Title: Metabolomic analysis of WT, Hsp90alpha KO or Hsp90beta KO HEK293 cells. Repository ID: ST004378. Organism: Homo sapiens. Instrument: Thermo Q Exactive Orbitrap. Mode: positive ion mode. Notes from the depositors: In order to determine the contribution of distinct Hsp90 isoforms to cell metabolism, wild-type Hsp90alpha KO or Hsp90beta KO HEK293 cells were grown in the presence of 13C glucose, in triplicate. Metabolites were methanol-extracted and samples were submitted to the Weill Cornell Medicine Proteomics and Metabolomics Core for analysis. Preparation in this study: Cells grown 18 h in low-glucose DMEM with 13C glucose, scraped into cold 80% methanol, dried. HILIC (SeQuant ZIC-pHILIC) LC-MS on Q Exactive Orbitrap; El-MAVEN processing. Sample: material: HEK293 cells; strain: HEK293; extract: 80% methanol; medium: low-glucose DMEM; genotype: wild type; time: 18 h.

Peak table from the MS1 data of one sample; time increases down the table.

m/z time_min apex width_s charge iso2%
264.038 14.57 3.2e4 27 - -
341.040 14.57 3.0e4 16 - -
550.981 14.59 3.5e4 19 - -
587.968 14.61 3.0e4 21 - -
528.939 14.65 6.2e4 27 - -
533.956 14.65 4.7e4 28 - -
240.925 14.67 3.0e4 32 - -
510.990 14.69 6.3e4 19 - -
315.025 14.71 7.0e4 14 - -
130.154 14.71 3.8e4 42 - -
312.015 14.71 3.0e4 16 - -
262.907 14.71 2.9e4 11 - -
505.974 14.73 1.8e5 19 1 12
487.001 14.73 1.5e5 16 1 -
310.008 14.73 6.9e4 13 - -
249.046 14.73 5.6e4 25 - -
501.018 14.73 3.9e4 16 - -
431.160 14.78 1.1e5 14 - -
425.140 14.78 5.8e4 14 - -
112.050 14.80 7.0e4 40 - -
374.061 14.82 6.3e4 14 - -
250.038 14.82 4.4e4 18 - -
322.992 14.84 6.5e4 19 - -
354.006 14.84 3.5e4 17 - -
215.016 14.86 3.2e5 13 1 26
347.023 14.86 2.3e5 19 - -
369.005 14.86 1.8e5 19 - -
358.029 14.86 1.1e5 23 - -
329.013 14.86 1.1e5 17 - -
417.144 14.86 6.7e4 11 - -
297.056 14.86 5.4e4 17 - -
210.061 14.86 4.1e4 10 - -
275.024 14.86 3.9e4 15 - -
236.998 14.88 2.4e5 19 1 24
316.051 14.88 1.1e5 18 1 -
384.967 14.88 3.5e4 18 - -
318.057 14.88 3.3e4 15 - -
341.003 14.90 3.0e5 22 1 -
362.985 14.90 1.2e5 18 - -
326.002 14.90 4.6e4 15 - -
344.013 14.92 5.6e4 17 - -
307.059 14.92 4.8e4 10 - -
130.164 14.92 3.4e4 40 - -
390.987 14.95 6.6e4 17 - -
365.995 14.95 5.0e4 18 - -
306.075 14.97 1.4e5 14 - -
487.213 14.97 1.3e5 26 - -
388.057 14.97 4.4e4 13 - -
365.085 14.97 4.3e4 16 - -
340.063 14.97 3.5e4 20 - -
631.079 15.03 4.4e4 19 - -
488.216 15.03 3.0e4 24 - -
630.096 15.05 6.7e4 20 - -
361.121 15.05 4.5e4 19 - -
636.097 15.05 4.3e4 18 - -
139.086 15.07 7.1e4 331 - -
509.090 15.07 5.8e4 23 - -
493.128 15.09 2.2e5 23 - -
136.076 15.09 1.0e5 358 - -
130.080 15.09 6.3e4 6 - -
140.107 15.09 4.3e4 325 - -
130.154 15.09 3.9e4 37 - -
156.077 15.11 3.2e5 40 1 -
487.108 15.11 1.4e5 23 1 -
141.066 15.11 8.4e4 337 - -
325.160 15.11 8.1e4 20 - -
490.118 15.11 6.0e4 18 1 -
111.092 15.11 5.4e4 352 - -
112.076 15.11 4.7e4 42 - -
147.122 15.11 4.4e4 20 - -
358.148 15.11 3.5e4 19 - -
170.081 15.11 3.3e4 313 - -
391.184 15.11 3.0e4 10 - -
515.111 15.13 1.1e5 23 - -
289.053 15.13 9.5e4 30 - -
329.068 15.13 8.0e4 25 - -
639.233 15.13 7.3e4 15 - -
489.172 15.13 4.5e4 16 - -
392.287 15.13 4.4e4 323 - -
131.083 15.13 3.8e4 11 - -
99.092 15.13 3.7e4 30 - -
249.102 15.13 3.3e4 21 - -
326.238 15.13 3.1e4 15 - -
293.218 15.16 3.3e5 14 1 -
267.071 15.16 1.2e5 26 - -
172.152 15.16 6.3e4 337 - -
151.087 15.16 4.8e4 332 - -
654.107 15.16 3.9e4 20 - -
633.213 15.16 3.6e4 18 - -
512.100 15.16 3.2e4 24 - -
358.200 15.18 2.6e5 15 1 -
570.207 15.18 1.4e5 13 1 14
413.164 15.18 4.0e4 18 - -
101.107 15.18 3.7e4 19 - -
286.107 15.18 3.0e4 18 - -
89.107 15.20 3.2e5 20 - -
148.110 15.20 2.9e5 18 1 -
191.076 15.20 1.8e5 25 - -
72.081 15.20 1.8e5 155 - -
147.121 15.20 1.1e5 16 - -
